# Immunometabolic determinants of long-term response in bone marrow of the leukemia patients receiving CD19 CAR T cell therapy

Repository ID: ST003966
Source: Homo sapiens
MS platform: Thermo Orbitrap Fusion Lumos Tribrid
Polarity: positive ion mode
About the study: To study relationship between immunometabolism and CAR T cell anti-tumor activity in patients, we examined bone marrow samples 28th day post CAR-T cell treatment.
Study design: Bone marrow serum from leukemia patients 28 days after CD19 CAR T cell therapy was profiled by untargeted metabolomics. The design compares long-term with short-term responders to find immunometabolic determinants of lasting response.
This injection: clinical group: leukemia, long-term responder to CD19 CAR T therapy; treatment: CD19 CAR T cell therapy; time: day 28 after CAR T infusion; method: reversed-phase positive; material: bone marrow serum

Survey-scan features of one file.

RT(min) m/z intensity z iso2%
13.14 543.7732 1.9e6 2 -
13.14 356.0541 1.8e6 - -
13.14 316.0253 1.7e6 - -
13.14 655.4135 1.7e6 - -
13.14 280.1714 1.6e6 - -
13.14 800.9253 1.3e6 2 -
13.14 732.5518 1.1e6 - -
13.14 379.2430 1.1e6 - -
13.14 718.8767 1.0e6 - -
13.14 658.9294 9.0e5 - -
13.14 395.2205 8.9e5 - -
13.14 102.5355 8.6e5 - -
13.14 285.9091 8.6e5 - -
13.14 363.1845 8.6e5 - -
13.14 154.0051 8.5e5 - -
13.14 284.9110 8.2e5 - -
13.14 646.4279 8.1e5 - -
13.15 478.3292 6.0e6 - -
13.15 598.2651 4.9e6 - -
13.15 786.5986 3.2e6 - -
13.15 730.5380 2.1e6 - -
13.15 112.9667 2.0e6 - -
13.15 140.9617 1.4e6 - -
13.15 286.1383 1.1e6 - -
13.15 507.3246 9.9e5 - -
13.15 112.9784 8.4e5 - -
13.16 772.4655 2.8e6 2 -
13.16 184.0734 2.7e6 - -
13.16 315.0279 2.2e6 - -
13.16 355.0565 1.3e6 - -
13.16 762.9786 1.0e6 - -
13.16 361.1672 8.3e5 - -
13.16 184.4857 7.5e5 - -
13.17 100.5131 5.6e6 - -
13.17 552.2594 3.3e6 - -
13.17 761.5861 2.4e6 - -
13.17 667.4136 1.7e6 - -
13.17 781.5560 1.5e6 - -
13.17 771.9652 1.5e6 - -
13.17 289.1772 1.4e6 - -
13.17 522.8005 1.2e6 - -
13.17 354.9321 9.4e5 - -
13.17 800.4248 9.0e5 - -
13.17 544.7754 7.0e5 - -
13.18 756.5534 6.4e6 1 -
13.18 703.5746 4.8e6 1 -
13.18 509.3348 1.3e6 - -
13.18 804.5518 1.2e6 - -
13.18 534.2949 1.1e6 - -
13.19 701.5594 2.4e6 1 -
13.19 295.6484 2.0e6 - -
13.19 459.2484 8.5e5 - -
13.20 591.2624 2.9e6 - -
13.20 178.2904 1.9e6 - -
13.20 178.9908 1.5e6 - -
13.20 675.5432 1.2e6 - -
13.20 834.5976 1.1e6 - -
13.20 182.9618 1.1e6 - -
13.20 832.5842 1.1e6 - -
13.21 195.9935 3.0e6 - -
13.21 354.1128 1.1e6 - -
13.21 523.3010 7.2e5 - -
13.21 223.9886 5.1e6 - -
13.21 524.3708 5.1e6 1 -
13.21 119.0136 3.0e6 - -
13.21 496.3829 2.3e6 - -
13.21 496.3743 2.0e6 - -
13.21 268.2455 8.3e5 - -
13.21 766.5734 7.0e5 - -
13.23 165.9829 6.0e6 - -
13.23 154.9669 1.9e6 - -
13.24 149.9880 1.2e6 - -
13.24 130.5216 9.9e5 - -
13.25 126.9719 3.7e6 - -
13.25 178.2874 2.9e6 - -
13.25 108.0228 8.8e5 - -
13.27 540.3042 1.2e6 - -
13.30 290.1409 1.3e6 2 -
13.30 173.0302 1.1e6 - -
13.31 167.9985 1.6e6 - -
13.31 1017.6874 9.3e5 - -
13.32 147.0309 2.5e6 - -
13.33 132.0036 2.3e6 - -
13.33 116.5241 7.1e5 - -
13.34 280.6548 1.2e6 - -
13.34 150.0142 9.7e5 - -
13.34 296.6482 8.0e5 - -
13.36 289.6416 1.2e6 - -
13.37 275.6332 8.0e5 - -
13.38 288.6411 2.4e6 - -
13.38 296.1466 3.6e6 - -
13.38 145.0352 3.3e6 - -
13.38 596.2632 8.0e5 - -
13.39 130.0079 1.1e6 - -
13.41 295.6427 8.3e5 - -
13.43 289.1428 8.3e5 - -
13.44 100.5101 5.0e6 - -
13.45 111.9683 2.3e6 - -
13.45 110.5217 8.1e5 - -
13.46 111.9844 2.8e6 - -
